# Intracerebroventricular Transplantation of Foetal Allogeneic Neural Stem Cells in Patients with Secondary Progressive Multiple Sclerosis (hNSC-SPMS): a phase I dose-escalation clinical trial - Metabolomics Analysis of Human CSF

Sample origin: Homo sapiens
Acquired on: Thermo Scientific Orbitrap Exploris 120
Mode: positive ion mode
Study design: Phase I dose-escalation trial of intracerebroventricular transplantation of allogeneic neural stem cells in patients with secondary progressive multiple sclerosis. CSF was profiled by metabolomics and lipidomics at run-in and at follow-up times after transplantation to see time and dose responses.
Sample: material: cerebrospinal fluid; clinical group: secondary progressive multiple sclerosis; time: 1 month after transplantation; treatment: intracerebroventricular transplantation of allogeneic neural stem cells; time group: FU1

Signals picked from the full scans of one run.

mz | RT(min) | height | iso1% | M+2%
758.570 | 2.13 | 5.5e4 | - | -
301.075 | 2.13 | 8.4e5 | - | -
313.237 | 2.13 | 7.5e5 | - | -
375.212 | 2.13 | 6.6e5 | 22 | -
206.131 | 2.13 | 4.3e5 | - | -
241.074 | 2.13 | 2.7e5 | - | -
443.199 | 2.13 | 2.6e5 | - | -
205.143 | 2.13 | 2.5e5 | - | -
385.167 | 2.13 | 1.5e5 | - | -
294.243 | 2.13 | 1.4e5 | - | -
511.187 | 2.13 | 1.1e5 | - | -
319.188 | 2.13 | 6.6e4 | - | -
404.277 | 2.13 | 5.4e4 | - | -
409.256 | 2.14 | 6.6e5 | 25 | -
334.235 | 2.14 | 6.3e5 | 15 | -
261.194 | 2.14 | 6.1e5 | - | -
304.300 | 2.14 | 4.7e5 | 21 | -
209.154 | 2.14 | 2.7e5 | - | -
182.154 | 2.14 | 2.0e5 | - | -
341.196 | 2.14 | 1.9e5 | - | -
258.279 | 2.14 | 1.8e5 | - | -
170.154 | 2.14 | 1.5e5 | - | -
407.346 | 2.14 | 1.5e5 | - | -
419.241 | 2.14 | 1.5e5 | - | -
305.172 | 2.14 | 1.3e5 | - | -
99.014 | 2.14 | 1.3e5 | - | -
406.338 | 2.14 | 7.7e4 | 50 | -
151.075 | 2.14 | 7.5e4 | - | -
393.298 | 2.14 | 6.6e4 | - | -
283.191 | 2.14 | 5.6e4 | - | -
89.008 | 2.14 | 4.9e4 | - | -
299.104 | 2.14 | 6.8e5 | - | -
688.162 | 2.14 | 3.8e5 | 51 | 46
432.238 | 2.14 | 2.8e5 | - | -
645.187 | 2.14 | 1.6e5 | 62 | 40
215.164 | 2.14 | 1.6e5 | - | -
197.154 | 2.14 | 1.3e5 | - | -
453.168 | 2.14 | 1.2e5 | - | -
945.200 | 2.14 | 9.0e4 | 68 | 69
273.146 | 2.14 | 6.7e4 | - | -
77.999 | 2.14 | 5.8e4 | - | -
333.204 | 2.14 | 5.0e4 | - | -
293.172 | 2.14 | 4.7e4 | - | -
83.061 | 2.15 | 7.6e5 | - | -
124.087 | 2.15 | 6.1e5 | - | -
87.092 | 2.15 | 1.7e5 | - | -
640.232 | 2.15 | 8.1e4 | - | -
98.014 | 2.15 | 6.9e4 | - | -
343.286 | 2.15 | 6.3e4 | - | -
211.130 | 2.15 | 5.8e5 | - | -
489.071 | 2.15 | 4.7e5 | 31 | -
485.113 | 2.15 | 2.2e5 | 39 | 22
350.230 | 2.15 | 2.0e5 | 18 | -
263.162 | 2.15 | 1.9e5 | - | -
181.122 | 2.15 | 1.7e5 | - | -
536.166 | 2.15 | 9.1e4 | - | -
277.141 | 2.15 | 8.9e4 | - | -
207.095 | 2.15 | 6.7e4 | - | -
125.096 | 2.15 | 6.5e4 | - | -
223.169 | 2.15 | 6.1e4 | - | -
241.180 | 2.15 | 5.4e4 | - | -
404.301 | 2.15 | 5.3e4 | - | -
318.204 | 2.15 | 4.8e4 | - | -
563.377 | 2.15 | 4.6e4 | - | -
262.178 | 2.16 | 2.5e5 | - | -
165.139 | 2.16 | 2.1e5 | - | -
240.196 | 2.16 | 1.5e5 | - | -
359.240 | 2.16 | 8.0e4 | - | -
243.196 | 2.16 | 6.4e4 | - | -
431.068 | 2.16 | 1.8e5 | 30 | 18
294.227 | 2.16 | 1.1e5 | - | -
309.131 | 2.16 | 8.6e4 | - | -
407.847 | 2.16 | 8.5e4 | - | -
283.030 | 2.16 | 5.7e4 | - | -
930.227 | 2.16 | 8.4e5 | 83 | -
111.117 | 2.16 | 7.9e5 | - | -
311.185 | 2.16 | 5.2e5 | - | -
173.165 | 2.16 | 5.0e5 | - | -
331.002 | 2.16 | 3.0e5 | - | -
333.167 | 2.16 | 2.2e5 | - | -
171.138 | 2.16 | 1.9e5 | - | -
398.341 | 2.16 | 1.6e5 | - | -
277.201 | 2.16 | 1.1e5 | - | -
88.509 | 2.16 | 8.4e4 | - | -
90.008 | 2.16 | 7.8e4 | - | -
111.522 | 2.16 | 6.5e4 | - | -
258.206 | 2.16 | 5.4e4 | - | -
273.242 | 2.16 | 4.6e4 | - | -
110.522 | 2.17 | 4.2e5 | - | -
242.211 | 2.17 | 2.7e5 | - | -
264.193 | 2.17 | 2.2e5 | - | -
275.162 | 2.17 | 1.9e5 | - | -
255.157 | 2.17 | 1.8e5 | - | -
315.214 | 2.17 | 1.7e5 | - | -
339.214 | 2.17 | 1.1e5 | - | -
198.185 | 2.17 | 1.0e5 | - | -
491.068 | 2.17 | 9.1e4 | - | -
221.151 | 2.17 | 7.2e4 | - | -
209.154 | 2.17 | 4.6e5 | - | -
253.180 | 2.17 | 1.4e5 | - | -
449.079 | 2.17 | 8.7e4 | - | -
229.068 | 2.17 | 6.9e4 | - | -
361.235 | 2.17 | 6.1e4 | - | -
254.211 | 2.18 | 7.8e5 | - | -
276.193 | 2.18 | 7.0e5 | - | -
235.130 | 2.18 | 3.3e5 | - | -
890.234 | 2.18 | 7.7e4 | - | -
213.147 | 2.18 | 6.5e4 | - | -
235.069 | 2.18 | 7.0e5 | 30 | -
135.081 | 2.18 | 6.5e5 | - | -
165.076 | 2.18 | 5.3e5 | - | -
276.096 | 2.18 | 3.4e5 | 40 | -
494.254 | 2.18 | 2.7e5 | - | -
515.137 | 2.18 | 2.0e5 | - | -
573.169 | 2.18 | 2.0e5 | 37 | -
483.249 | 2.18 | 1.6e5 | - | -
473.264 | 2.18 | 1.3e5 | - | -
310.238 | 2.18 | 1.2e5 | - | -
410.260 | 2.18 | 9.8e4 | - | -
135.079 | 2.18 | 9.5e4 | - | -
109.101 | 2.18 | 6.1e4 | - | -
502.280 | 2.18 | 6.1e4 | - | -
373.081 | 2.19 | 7.0e5 | - | -
488.301 | 2.19 | 6.1e5 | 31 | -
356.069 | 2.19 | 4.6e5 | - | -
867.372 | 2.19 | 4.5e5 | 49 | 16
177.055 | 2.19 | 4.4e5 | - | -
357.067 | 2.19 | 3.5e5 | 27 | -
446.254 | 2.19 | 2.6e5 | 24 | -
184.170 | 2.19 | 2.5e5 | - | -
223.096 | 2.19 | 2.1e5 | - | -
391.092 | 2.19 | 1.9e5 | - | -
375.077 | 2.19 | 1.7e5 | - | -
151.112 | 2.19 | 1.6e5 | - | -
408.118 | 2.19 | 1.5e5 | - | -
350.342 | 2.19 | 9.1e4 | - | -
84.081 | 2.19 | 8.8e4 | - | -
264.588 | 2.19 | 8.8e4 | - | -
777.131 | 2.19 | 6.5e4 | - | -
223.009 | 2.19 | 6.5e4 | - | -
839.419 | 2.19 | 6.3e4 | - | -
295.190 | 2.19 | 7.6e5 | - | -
249.206 | 2.19 | 5.3e5 | - | -
149.023 | 2.19 | 2.8e5 | - | -
709.148 | 2.19 | 2.0e5 | 50 | 33
211.169 | 2.19 | 2.0e5 | - | -
641.156 | 2.19 | 1.7e5 | - | -
495.152 | 2.19 | 1.6e5 | - | -
233.151 | 2.19 | 1.5e5 | - | -
445.011 | 2.19 | 1.0e5 | - | -
90.008 | 2.19 | 8.7e4 | - | -
69.045 | 2.19 | 8.5e4 | - | -
243.522 | 2.19 | 8.4e4 | - | -
88.112 | 2.19 | 5.8e4 | - | -
121.065 | 2.19 | 4.9e4 | - | -
277.177 | 2.20 | 4.1e5 | 17 | -
80.050 | 2.20 | 2.8e5 | - | -
255.195 | 2.20 | 2.8e5 | - | -
292.227 | 2.20 | 1.5e5 | - | -
84.044 | 2.20 | 1.4e5 | - | -
174.128 | 2.20 | 1.2e5 | - | -
237.185 | 2.20 | 9.6e4 | - | -
88.076 | 2.20 | 8.2e4 | - | -
227.200 | 2.20 | 6.4e4 | - | -
465.128 | 2.20 | 4.6e4 | - | -
171.138 | 2.20 | 3.0e5 | - | -
785.147 | 2.20 | 1.1e5 | 78 | 64
218.920 | 2.20 | 1.1e5 | - | -
99.014 | 2.20 | 9.9e4 | - | -
889.233 | 2.20 | 9.1e4 | - | -
669.156 | 2.20 | 7.7e4 | 65 | -
100.112 | 2.20 | 6.7e4 | - | -
387.250 | 2.20 | 5.8e4 | - | -
153.127 | 2.20 | 5.5e4 | - | -
284.910 | 2.20 | 5.2e4 | - | -
185.136 | 2.20 | 8.3e5 | 10 | -
167.125 | 2.20 | 5.3e5 | - | -
435.055 | 2.20 | 1.7e5 | - | -
704.193 | 2.20 | 1.6e5 | 66 | 47
305.209 | 2.20 | 1.5e5 | - | -
780.192 | 2.20 | 1.2e5 | - | -
481.061 | 2.20 | 1.1e5 | - | -
413.288 | 2.21 | 4.0e5 | - | -
374.079 | 2.21 | 1.3e5 | - | -
311.183 | 2.21 | 9.7e4 | - | -
373.295 | 2.21 | 8.9e4 | - | -
113.071 | 2.21 | 3.2e5 | - | -
124.087 | 2.21 | 3.0e5 | - | -
298.347 | 2.21 | 2.6e5 | 23 | -
83.060 | 2.21 | 2.5e5 | - | -
87.092 | 2.21 | 1.1e5 | - | -
201.185 | 2.21 | 9.4e4 | - | -
797.162 | 2.21 | 6.6e4 | 56 | 42
336.251 | 2.21 | 4.8e4 | - | -
188.092 | 2.22 | 7.4e5 | - | -
154.990 | 2.22 | 7.3e5 | 4 | -
114.074 | 2.22 | 5.9e5 | - | -
269.172 | 2.22 | 4.7e5 | - | -
167.055 | 2.22 | 2.5e5 | - | -
332.220 | 2.22 | 2.4e5 | - | -
149.045 | 2.22 | 1.8e5 | - | -
190.071 | 2.22 | 1.1e5 | - | -
372.882 | 2.22 | 1.1e5 | - | -
440.869 | 2.22 | 1.1e5 | - | -
352.898 | 2.22 | 1.0e5 | - | -
488.873 | 2.22 | 8.2e4 | - | -
891.232 | 2.22 | 7.3e4 | - | -
496.340 | 2.22 | 7.1e4 | - | -
335.219 | 2.22 | 7.0e4 | - | -
946.200 | 2.22 | 7.0e4 | 88 | 52
251.164 | 2.22 | 6.2e4 | - | -
422.288 | 2.22 | 5.0e4 | - | -
94.045 | 2.22 | 5.0e4 | - | -
786.183 | 2.22 | 4.9e4 | - | -
190.089 | 2.22 | 4.6e4 | - | -
179.107 | 2.22 | 2.6e5 | - | -
305.172 | 2.22 | 2.2e5 | - | -
137.133 | 2.22 | 1.6e5 | - | -
209.946 | 2.22 | 6.6e4 | - | -
172.956 | 2.22 | 6.6e4 | - | -
303.120 | 2.23 | 9.3e4 | - | -
90.008 | 2.23 | 6.8e4 | - | -
335.183 | 2.23 | 4.7e4 | - | -
411.272 | 2.23 | 1.0e5 | - | -
323.147 | 2.23 | 8.6e4 | - | -
945.200 | 2.23 | 8.6e4 | - | -
369.261 | 2.24 | 3.4e5 | 21 | -
435.178 | 2.24 | 1.9e5 | - | -
329.269 | 2.24 | 1.6e5 | 25 | -
113.071 | 2.24 | 8.2e5 | - | -
85.076 | 2.24 | 7.2e5 | - | -
124.087 | 2.24 | 6.1e5 | - | -
83.060 | 2.24 | 5.6e5 | - | -
212.201 | 2.24 | 4.4e5 | - | -
451.209 | 2.24 | 3.5e5 | 27 | -
278.209 | 2.24 | 3.2e5 | 17 | -
256.227 | 2.24 | 2.6e5 | - | -
87.092 | 2.24 | 2.2e5 | - | -
353.230 | 2.24 | 2.1e5 | 17 | -
429.227 | 2.24 | 5.9e4 | - | -
407.183 | 2.25 | 8.0e5 | - | -
290.209 | 2.25 | 3.9e5 | - | -
385.201 | 2.25 | 3.1e5 | - | -
268.227 | 2.25 | 1.9e5 | - | -
610.184 | 2.25 | 8.7e4 | 55 | -
251.201 | 2.25 | 4.6e4 | - | -
318.240 | 2.25 | 3.7e5 | 21 | -
278.248 | 2.25 | 3.2e5 | 18 | -
281.138 | 2.25 | 2.7e5 | - | -
307.224 | 2.25 | 1.0e5 | - | -
327.178 | 2.25 | 9.5e4 | - | -
392.314 | 2.25 | 8.4e4 | - | -
275.125 | 2.25 | 8.4e4 | - | -
269.175 | 2.25 | 4.0e5 | - | -
183.080 | 2.25 | 3.8e5 | - | -
286.201 | 2.25 | 3.1e5 | - | -
235.133 | 2.25 | 2.4e5 | - | -
505.087 | 2.25 | 1.0e5 | 38 | 28
305.209 | 2.25 | 9.3e4 | - | -
352.321 | 2.25 | 6.6e4 | - | -
253.180 | 2.25 | 6.0e4 | - | -
243.084 | 2.25 | 5.8e4 | - | -
141.959 | 2.26 | 7.5e5 | - | -
298.082 | 2.26 | 6.6e5 | - | -
299.062 | 2.26 | 5.0e5 | - | -
288.253 | 2.26 | 3.4e5 | - | -
257.115 | 2.26 | 3.2e5 | - | -
281.051 | 2.26 | 2.5e5 | - | -
159.969 | 2.26 | 2.1e5 | - | -
322.078 | 2.26 | 2.0e5 | - | -
390.994 | 2.26 | 1.6e5 | - | -
369.012 | 2.26 | 1.4e5 | - | -
315.093 | 2.26 | 1.1e5 | - | -
300.061 | 2.26 | 1.1e5 | - | -
310.236 | 2.26 | 7.7e4 | - | -
181.988 | 2.26 | 6.6e4 | - | -
458.982 | 2.26 | 6.4e4 | - | -
417.282 | 2.26 | 6.2e4 | - | -
810.600 | 2.26 | 5.7e4 | - | -
782.569 | 2.26 | 5.1e4 | - | -
259.167 | 2.26 | 4.7e4 | - | -
224.063 | 2.26 | 6.0e5 | - | -
234.162 | 2.26 | 4.7e5 | 10 | 28
337.105 | 2.26 | 3.5e5 | 27 | -
338.074 | 2.26 | 2.0e5 | - | -
307.248 | 2.26 | 1.8e5 | - | -
339.072 | 2.26 | 1.5e5 | - | -
332.120 | 2.26 | 1.3e5 | - | -
198.185 | 2.26 | 1.3e5 | - | -
180.990 | 2.26 | 1.2e5 | - | -
324.274 | 2.26 | 7.6e4 | - | -
301.139 | 2.26 | 7.5e4 | - | -
373.256 | 2.26 | 6.8e4 | - | -
138.995 | 2.26 | 5.4e4 | - | -
183.986 | 2.26 | 4.6e4 | - | -
367.246 | 2.27 | 7.4e5 | 19 | -
227.201 | 2.27 | 2.5e5 | - | -
179.154 | 2.27 | 1.6e5 | - | -
327.253 | 2.27 | 1.5e5 | 18 | -
307.188 | 2.27 | 1.4e5 | - | -
231.135 | 2.27 | 7.8e4 | - | -
345.264 | 2.27 | 6.2e4 | - | -
249.182 | 2.27 | 6.2e5 | - | -
285.204 | 2.27 | 3.6e5 | - | -
180.081 | 2.27 | 1.4e5 | - | -
433.047 | 2.27 | 1.0e5 | - | -
347.183 | 2.27 | 7.2e4 | - | -
299.258 | 2.28 | 2.2e5 | - | -
214.126 | 2.28 | 1.7e5 | - | -
281.247 | 2.28 | 1.2e5 | - | -
129.128 | 2.28 | 1.1e5 | - | -
111.522 | 2.28 | 7.4e4 | - | -
415.037 | 2.28 | 5.7e4 | - | -
207.018 | 2.28 | 4.9e4 | - | -
361.233 | 2.28 | 4.7e5 | - | -
429.220 | 2.28 | 2.3e5 | - | -
80.948 | 2.28 | 8.3e4 | - | -
840.158 | 2.28 | 5.7e4 | - | -
264.035 | 2.29 | 5.6e5 | 27 | -
316.225 | 2.29 | 5.4e5 | 20 | -
391.091 | 2.29 | 4.3e5 | 22 | -
327.214 | 2.29 | 3.9e5 | 23 | -
216.923 | 2.29 | 3.6e5 | - | -
294.243 | 2.29 | 3.1e5 | 15 | -
135.003 | 2.29 | 3.0e5 | - | -
195.102 | 2.29 | 2.7e5 | - | -
567.062 | 2.29 | 2.2e5 | - | -
284.549 | 2.29 | 2.2e5 | - | -
481.061 | 2.29 | 1.9e5 | - | -
270.978 | 2.29 | 1.8e5 | - | -
435.055 | 2.29 | 1.8e5 | - | -
512.998 | 2.29 | 1.1e5 | - | -
845.113 | 2.29 | 8.2e4 | 82 | 60
99.014 | 2.29 | 7.9e4 | - | -
841.157 | 2.29 | 5.9e4 | 76 | 46
495.022 | 2.29 | 4.9e4 | - | -
186.185 | 2.29 | 6.6e5 | - | -
558.135 | 2.29 | 5.1e5 | - | -
323.123 | 2.29 | 2.6e5 | - | -
199.169 | 2.29 | 2.5e5 | - | -
560.132 | 2.29 | 2.2e5 | - | -
523.098 | 2.29 | 2.0e5 | 44 | -
350.305 | 2.29 | 1.4e5 | - | -
111.117 | 2.29 | 1.1e5 | - | -
505.181 | 2.29 | 8.0e4 | - | -
373.081 | 2.29 | 5.7e4 | - | -
182.009 | 2.29 | 4.3e5 | - | -
299.062 | 2.29 | 2.4e5 | - | -
281.051 | 2.29 | 9.7e4 | - | -
402.358 | 2.29 | 7.2e4 | - | -
365.193 | 2.29 | 5.4e4 | - | -
510.168 | 2.29 | 4.8e4 | - | -
128.118 | 2.30 | 1.5e5 | - | -
225.043 | 2.30 | 1.3e5 | - | -
857.186 | 2.30 | 1.3e5 | 69 | 64
491.085 | 2.30 | 1.2e5 | - | -
205.017 | 2.30 | 1.1e5 | - | -
479.241 | 2.30 | 9.8e4 | - | -
126.103 | 2.30 | 9.1e4 | - | -
503.066 | 2.30 | 7.8e4 | - | -
322.078 | 2.30 | 7.0e4 | - | -
260.018 | 2.30 | 6.4e4 | - | -
90.008 | 2.30 | 6.4e4 | - | -
132.531 | 2.30 | 5.5e4 | - | -
852.230 | 2.30 | 5.4e4 | - | -
97.076 | 2.30 | 5.2e4 | - | -
947.199 | 2.30 | 4.9e4 | - | -
152.995 | 2.30 | 4.9e4 | - | -
853.231 | 2.30 | 4.8e4 | 81 | -
85.076 | 2.30 | 4.3e5 | - | -
113.071 | 2.30 | 4.1e5 | - | -
124.087 | 2.30 | 3.3e5 | - | -
83.060 | 2.30 | 2.9e5 | - | -
315.093 | 2.30 | 2.5e5 | - | -
509.074 | 2.30 | 2.4e5 | 28 | 25
99.055 | 2.30 | 2.0e5 | - | -
355.070 | 2.30 | 1.9e5 | 21 | 18
140.082 | 2.30 | 1.1e5 | - | -
110.071 | 2.30 | 8.5e4 | - | -
317.209 | 2.30 | 8.5e4 | - | -
917.153 | 2.30 | 7.1e4 | - | -
123.079 | 2.30 | 6.9e4 | - | -
276.159 | 2.31 | 7.0e5 | - | -
347.183 | 2.31 | 2.8e5 | - | -
325.201 | 2.31 | 1.9e5 | - | -
473.040 | 2.31 | 1.8e5 | 33 | 19
87.092 | 2.31 | 1.4e5 | - | -
912.198 | 2.31 | 1.2e5 | 89 | 74
618.102 | 2.31 | 1.1e5 | - | -
421.199 | 2.31 | 1.0e5 | - | -
163.098 | 2.31 | 9.5e4 | - | -
111.092 | 2.31 | 9.1e4 | - | -
691.044 | 2.31 | 9.0e4 | 42 | -
179.093 | 2.31 | 8.4e4 | - | -
112.087 | 2.31 | 5.6e4 | - | -
95.061 | 2.31 | 4.9e4 | - | -
451.058 | 2.31 | 1.1e5 | 28 | -
324.326 | 2.31 | 9.9e4 | 27 | -
253.180 | 2.31 | 6.3e4 | - | -
485.113 | 2.32 | 3.8e5 | 29 | -
